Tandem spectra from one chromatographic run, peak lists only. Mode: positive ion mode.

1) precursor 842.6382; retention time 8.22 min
184.073	586
195.037	42
783.565	117
784.580	999

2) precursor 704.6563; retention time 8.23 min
59.063	65
59.071	20
124.999	11
184.074	251
185.080	56
610.584	24
628.584	48
628.605	12
646.614	37
704.655	999

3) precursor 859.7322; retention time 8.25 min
184.073	167
801.680	999
859.729	163

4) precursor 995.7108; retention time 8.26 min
184.074	121
801.681	999
995.708	231

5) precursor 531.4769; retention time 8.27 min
107.053	307
149.057	378
163.110	184
167.070	186
195.041	157
389.065	74
419.346	999
419.369	77
427.012	116
471.051	136
471.300	163
475.419	968

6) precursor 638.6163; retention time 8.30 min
339.287	400
603.531	999
620.591	102
621.541	42

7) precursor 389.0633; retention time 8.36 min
116.968	238
195.036	999
371.054	202
389.064	70

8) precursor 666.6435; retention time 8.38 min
59.063	25
263.251	19
282.282	11
300.287	7
311.293	155
337.279	9
369.344	37
590.577	8
608.600	7
618.599	8
630.587	10
630.618	16
631.553	94
648.618	126
649.330	7
649.546	17
664.501	7
666.637	999

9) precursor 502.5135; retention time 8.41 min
89.062	139
107.072	386
107.093	27
289.274	190
303.279	90
317.307	23
405.367	52
439.318	95
467.377	42
467.413	112
485.488	157
485.503	43
502.519	999

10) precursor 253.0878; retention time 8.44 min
59.063	402
116.968	658
134.977	59
195.037	999

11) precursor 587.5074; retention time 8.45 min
59.063	999
195.033	473
393.266	215
535.320	63
552.502	530
552.527	64
570.387	65

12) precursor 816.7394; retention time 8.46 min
184.073	999
185.076	271
758.564	49
798.688	101
814.074	56

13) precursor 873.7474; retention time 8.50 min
184.073	166
815.697	999
873.746	147

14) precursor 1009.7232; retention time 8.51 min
184.073	107
815.698	999
1009.724	212

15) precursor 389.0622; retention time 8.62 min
116.968	244
195.036	999
371.053	189
389.064	66

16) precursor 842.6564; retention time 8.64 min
116.968	20
184.073	102
195.036	389
630.612	22
784.578	75
842.665	999

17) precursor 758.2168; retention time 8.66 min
147.065	10
149.045	8
184.073	42
207.034	9
221.085	21
225.041	9
266.995	7
281.051	113
295.104	13
299.060	23
326.969	6
341.018	65
355.070	54
359.021	6
369.119	5
415.034	34
429.087	74
503.105	112
741.198	5
758.217	999

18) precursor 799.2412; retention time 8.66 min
59.062	71
184.073	59
217.017	185
411.043	331
587.050	43
605.064	76
760.558	39
760.589	39
782.550	43
782.565	22
799.244	999

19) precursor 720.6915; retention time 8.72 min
59.063	96
161.132	8
184.069	41
278.288	13
327.286	11
369.338	27
579.530	185
644.635	41
644.652	12
720.691	999

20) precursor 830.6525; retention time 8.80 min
184.073	999
185.076	121
195.035	615
618.620	48
812.711	44
830.647	381

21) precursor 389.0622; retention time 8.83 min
116.968	231
195.036	999
371.053	201
389.065	65

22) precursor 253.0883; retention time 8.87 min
59.063	428
116.968	589
134.978	52
195.036	999
253.089	105

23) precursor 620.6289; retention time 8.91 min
266.284	209
284.289	12
284.298	26
300.968	11
354.370	95
525.227	39
537.250	43
543.234	11
602.619	247
620.630	999

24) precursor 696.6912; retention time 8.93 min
59.063	63
264.268	164
265.273	115
369.351	53
615.636	54
632.630	119
633.635	999
651.644	343
696.693	624

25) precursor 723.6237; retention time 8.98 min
59.062	64
580.364	93
632.632	91
650.648	135
663.443	46
688.482	64
706.496	999
723.622	569

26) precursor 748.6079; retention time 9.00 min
184.072	75
363.274	24
432.348	227
450.366	158
492.378	37
632.618	10
640.559	10
647.531	42
670.584	53
688.587	76
707.338	11
748.605	999

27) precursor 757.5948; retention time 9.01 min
184.073	84
672.622	999
695.610	53
757.591	592

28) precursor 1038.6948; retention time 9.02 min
195.035	528
371.056	743
389.064	999
844.672	319
985.726	43
1003.766	44
1021.833	53
1038.708	243

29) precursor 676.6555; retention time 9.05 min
262.253	92
264.267	82
290.282	140
292.298	44
640.639	118
658.645	999
676.651	663

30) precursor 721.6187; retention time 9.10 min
59.064	83
580.523	10
622.650	90
634.645	54
653.656	33
653.690	22
658.650	110
676.662	33
703.675	34
704.564	45
721.624	999

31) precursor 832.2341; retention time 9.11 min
147.061	9
184.076	49
185.075	7
207.028	13
221.087	35
239.094	10
266.992	11
281.049	65
299.066	9
326.971	13
341.022	12
355.067	177
355.098	9
415.028	18
415.048	7
429.077	12
429.095	25
503.114	38
577.122	28
649.484	9
773.497	26
823.636	14
832.236	999

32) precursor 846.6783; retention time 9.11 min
116.970	43
184.073	39
195.036	683
383.363	36
652.654	33
788.611	216
828.770	42
846.681	999

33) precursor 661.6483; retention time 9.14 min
346.334	66
360.348	62
626.608	999
661.647	130

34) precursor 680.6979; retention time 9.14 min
59.063	98
367.336	34
369.351	360
439.199	57
495.259	99
551.322	194
607.388	176
635.645	52
645.561	102
662.673	38
663.449	732
680.698	999

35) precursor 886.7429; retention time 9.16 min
549.488	20
573.481	45
575.494	25
587.463	122
589.480	292
591.497	38
599.501	142
601.518	97
613.469	27
615.502	32
804.548	12
851.686	22
851.720	26
869.714	101
886.737	999

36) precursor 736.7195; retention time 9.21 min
59.061	28
179.001	80
430.373	38
431.284	38
437.347	77
437.371	38
447.273	52
449.292	155
465.393	471
493.418	235
519.440	56
519.462	56
536.509	42
547.464	266
549.489	86
575.483	59
701.356	49
701.568	208
719.519	98
719.569	188
719.595	33
736.725	999

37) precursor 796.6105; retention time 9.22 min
59.065	7
184.073	166
195.036	7
358.214	14
467.386	58
492.463	70
495.388	19
495.409	65
509.453	49
523.445	17
607.560	48
649.335	12
711.532	26
711.566	85
737.439	39
755.345	40
778.710	61
779.665	10
794.068	14
796.602	999

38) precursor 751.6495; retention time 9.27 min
59.063	102
195.030	64
552.500	23
692.499	31
710.372	195
716.776	16
733.606	145
751.655	999

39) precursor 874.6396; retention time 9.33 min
217.017	418
680.615	972
874.643	999

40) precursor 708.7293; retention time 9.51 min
59.063	76
161.127	20
367.338	79
369.329	30
369.351	285
370.346	25
371.348	30
411.362	52
607.383	102
650.673	53
651.179	13
663.569	13
667.243	73
673.577	54
673.613	141
691.612	14
691.653	41
708.728	999

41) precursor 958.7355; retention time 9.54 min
237.076	54
269.232	43
361.269	40
613.481	280
623.497	167
637.474	169
645.499	54
647.492	999
649.512	508
794.605	60
833.536	76
941.695	265
941.736	168

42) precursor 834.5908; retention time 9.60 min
184.072	125
521.461	42
523.454	22
547.472	81
549.485	62
575.501	464
577.510	51
603.530	442
651.527	22
817.689	71
834.594	999

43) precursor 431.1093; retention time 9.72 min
116.968	180
195.035	772
237.083	999
431.107	100

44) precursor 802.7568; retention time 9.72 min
184.073	426
185.075	81
264.267	258
481.419	106
502.492	140
503.401	129
505.423	222
507.435	63
507.455	70
517.419	90
522.526	125
529.426	112
531.442	68
535.467	138
545.455	105
547.470	140
559.466	73
561.474	66
561.495	88
563.520	78
573.487	153
575.493	110
589.516	82
601.514	298
784.748	999
785.656	79
800.116	64
802.750	725

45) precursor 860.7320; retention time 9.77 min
547.469	37
549.484	760
551.500	130
575.498	36
577.514	77
587.464	40
843.701	155
860.726	999

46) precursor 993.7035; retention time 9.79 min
116.966	43
195.036	999
647.496	305
648.504	470
696.505	46
976.729	62

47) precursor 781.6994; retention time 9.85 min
59.063	78
184.072	56
185.082	31
353.157	9
467.406	97
493.428	30
495.448	25
507.431	23
508.415	26
509.435	15
510.463	47
521.426	5
521.452	122
522.452	10
523.462	37
524.450	21
537.483	16
538.496	32
549.467	67
555.499	16
577.503	39
577.524	44
579.524	91
580.526	6
598.486	67
722.483	98
746.626	94
781.694	999

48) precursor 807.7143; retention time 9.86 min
59.063	114
184.073	29
550.479	5
576.504	6
606.547	6
624.580	6
790.659	8
807.711	999

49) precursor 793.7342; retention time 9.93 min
493.423	332
494.427	534
495.440	472
496.442	732
519.439	510
520.442	999
521.453	368
522.457	718
524.476	58
547.468	304
548.474	730
549.484	264
550.489	640
575.500	267
576.505	770
577.517	206
578.520	584
604.535	99
776.682	85

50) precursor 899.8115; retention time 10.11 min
59.064	85
573.479	56
575.491	60
597.482	130
598.488	163
599.494	602
600.500	709
601.508	911
602.513	876
603.521	469
604.525	339
625.516	51
627.524	66
628.525	48
864.743	76
879.725	55
881.741	46
882.745	999
896.883	48

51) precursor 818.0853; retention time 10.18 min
125.005	40
184.072	450
185.072	141
252.265	143
518.525	999
518.568	41
520.521	41
520.536	134
759.592	75
800.775	591

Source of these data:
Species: Homo sapiens
Sample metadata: clinical group: no significant arthralgia, stayed on therapy; method: positive mode; time: baseline; material: serum; treatment: before aromatase inhibitor therapy
Project: Metabolomics Workbench ST000695 - GNPS - Pilot metabolomics study of aromatase inhibitor associated arthralgias
Keywords: Metabolomics Workbench, ST000695, MS analysis
